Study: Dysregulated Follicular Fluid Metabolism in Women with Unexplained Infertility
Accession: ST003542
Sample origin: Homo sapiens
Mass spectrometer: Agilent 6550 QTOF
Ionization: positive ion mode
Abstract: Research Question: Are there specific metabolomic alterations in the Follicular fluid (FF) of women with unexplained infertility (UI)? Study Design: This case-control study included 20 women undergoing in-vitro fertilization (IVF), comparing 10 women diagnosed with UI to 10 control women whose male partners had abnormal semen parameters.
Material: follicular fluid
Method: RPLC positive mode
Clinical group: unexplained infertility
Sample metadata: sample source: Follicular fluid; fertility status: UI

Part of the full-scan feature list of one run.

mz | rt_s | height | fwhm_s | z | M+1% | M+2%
402.2061 | 264 | 4.3e3 | 23 | - | - | -
584.2409 | 264 | 4.2e3 | 27 | 1 | 41 | -
392.1645 | 264 | 3.6e3 | 27 | - | - | -
360.1391 | 264 | 3.3e3 | 52 | 1 | 39 | -
101.0940 | 264 | 2.8e3 | 316 | - | - | -
127.0734 | 264 | 2.5e3 | 66 | - | - | -
229.0643 | 264 | 2.5e3 | 16 | - | - | -
340.1913 | 264 | 2.4e3 | 23 | - | - | -
172.1300 | 264 | 2.1e3 | 23 | - | - | -
346.1239 | 264 | 2.1e3 | 38 | - | - | -
234.0725 | 264 | 2.1e3 | 16 | - | - | -
290.1908 | 264 | 2.1e3 | 28 | - | - | -
348.1394 | 264 | 1.6e3 | 53 | - | - | -
163.1102 | 264 | 1.6e3 | 37 | - | - | -
596.2394 | 264 | 1.5e3 | 30 | - | - | -
245.0955 | 266 | 2.2e4 | 16 | - | - | -
160.1305 | 266 | 1.9e4 | 16 | - | - | -
199.1273 | 266 | 6.9e3 | 23 | - | - | -
249.1515 | 266 | 4.2e3 | 15 | - | - | -
422.1895 | 266 | 4.2e3 | 35 | 1 | 31 | -
169.0838 | 266 | 3.3e3 | 80 | - | - | -
556.2450 | 266 | 2.9e3 | 26 | - | - | -
458.1385 | 266 | 2.5e3 | 68 | - | - | -
184.0942 | 266 | 2.2e3 | 20 | - | - | -
534.2248 | 266 | 2.1e3 | 38 | - | - | -
168.0618 | 266 | 2.1e3 | 23 | - | - | -
718.2960 | 266 | 1.9e3 | 19 | - | - | -
251.0878 | 266 | 1.7e3 | 27 | - | - | -
295.0921 | 266 | 1.7e3 | 18 | - | - | -
101.0581 | 266 | 1.2e3 | 72 | - | - | -
430.1791 | 266 | 1.2e3 | 43 | - | - | -
745.3215 | 266 | 1.2e3 | 20 | - | - | -
171.1109 | 266 | 1.1e3 | 23 | - | - | -
207.0605 | 266 | 1.1e3 | 15 | - | - | -
133.0838 | 270 | 2.5e4 | 15 | - | - | -
256.1712 | 270 | 1.5e4 | 15 | - | - | -
284.2016 | 270 | 1.4e4 | 15 | - | - | -
224.1252 | 270 | 1.0e4 | 23 | - | - | -
192.0986 | 270 | 7.8e3 | 97 | - | - | -
312.1179 | 270 | 7.1e3 | 80 | 1 | 25 | -
277.0994 | 270 | 6.1e3 | 12 | - | - | -
139.0493 | 270 | 4.9e3 | 12 | - | - | -
215.1229 | 270 | 4.6e3 | 23 | - | - | -
147.0885 | 270 | 4.4e3 | 23 | - | - | -
236.0893 | 270 | 3.5e3 | 23 | - | - | -
235.0919 | 270 | 3.3e3 | 35 | - | - | -
335.1183 | 270 | 2.9e3 | 18 | - | - | -
276.1187 | 270 | 2.8e3 | 27 | - | - | -
321.1871 | 270 | 2.5e3 | 43 | - | - | -
227.1257 | 270 | 2.4e3 | 51 | - | - | -
474.1672 | 270 | 1.9e3 | 43 | - | - | -
267.1172 | 270 | 1.9e3 | 39 | - | - | -
331.1287 | 270 | 1.2e3 | 62 | - | - | -
111.0783 | 275 | 1.9e4 | 304 | - | - | -
386.1541 | 275 | 1.3e4 | 24 | 1 | 30 | -
472.1534 | 275 | 1.2e4 | 32 | 1 | 28 | -
311.1095 | 275 | 1.2e4 | 37 | - | - | -
321.1469 | 275 | 8.8e3 | 23 | - | - | -
339.2335 | 275 | 7.4e3 | 11 | - | - | -
222.1087 | 275 | 5.5e3 | 23 | - | - | -
296.0875 | 275 | 4.3e3 | 118 | - | - | -
193.0812 | 275 | 3.9e3 | 28 | - | - | -
125.0938 | 275 | 3.8e3 | 32 | - | - | -
257.0399 | 275 | 3.4e3 | 212 | - | - | -
372.1395 | 275 | 2.9e3 | 59 | - | - | -
167.1036 | 275 | 2.8e3 | 47 | - | - | -
274.1602 | 275 | 2.7e3 | 18 | - | - | -
322.1576 | 275 | 2.7e3 | 23 | - | - | -
180.0178 | 275 | 2.6e3 | 25 | - | - | -
608.2612 | 275 | 2.3e3 | 20 | - | - | -
221.1123 | 275 | 1.9e3 | 66 | - | - | -
163.0350 | 275 | 1.9e3 | 127 | - | - | -
296.1223 | 275 | 1.8e3 | 43 | - | - | -
225.1080 | 275 | 1.8e3 | 59 | - | - | -
302.0981 | 275 | 1.8e3 | 20 | - | - | -
628.2313 | 275 | 1.7e3 | 26 | - | - | -
199.0922 | 275 | 1.4e3 | 27 | - | - | -
106.0642 | 275 | 1.3e3 | 82 | - | - | -
148.0731 | 275 | 1.3e3 | 27 | - | - | -
169.1214 | 275 | 1.3e3 | 20 | - | - | -
456.1583 | 275 | 1.2e3 | 24 | - | - | -
203.1041 | 275 | 1.1e3 | 32 | - | - | -
202.0609 | 279 | 2.4e4 | 16 | - | - | -
281.1007 | 279 | 1.6e4 | 24 | 1 | 23 | -
700.2863 | 279 | 1.3e4 | 27 | 1 | 38 | -
116.1047 | 279 | 1.0e4 | 32 | - | - | -
291.1907 | 279 | 9.8e3 | 20 | - | - | -
206.1139 | 279 | 9.3e3 | 20 | - | - | -
300.1545 | 279 | 7.4e3 | 24 | - | - | -
279.0154 | 279 | 7.4e3 | 12 | - | - | -
335.1621 | 279 | 6.6e3 | 24 | - | - | -
222.0280 | 279 | 4.7e3 | 16 | - | - | -
153.0881 | 279 | 4.0e3 | 113 | - | - | -
229.1005 | 279 | 3.6e3 | 31 | - | - | -
193.1190 | 279 | 3.6e3 | 47 | - | - | -
113.0574 | 279 | 3.4e3 | 366 | - | - | -
432.1949 | 279 | 3.1e3 | 20 | - | - | -
137.0581 | 279 | 3.0e3 | 202 | - | - | -
141.0883 | 279 | 2.7e3 | 69 | - | - | -
147.1136 | 279 | 2.6e3 | 69 | - | - | -
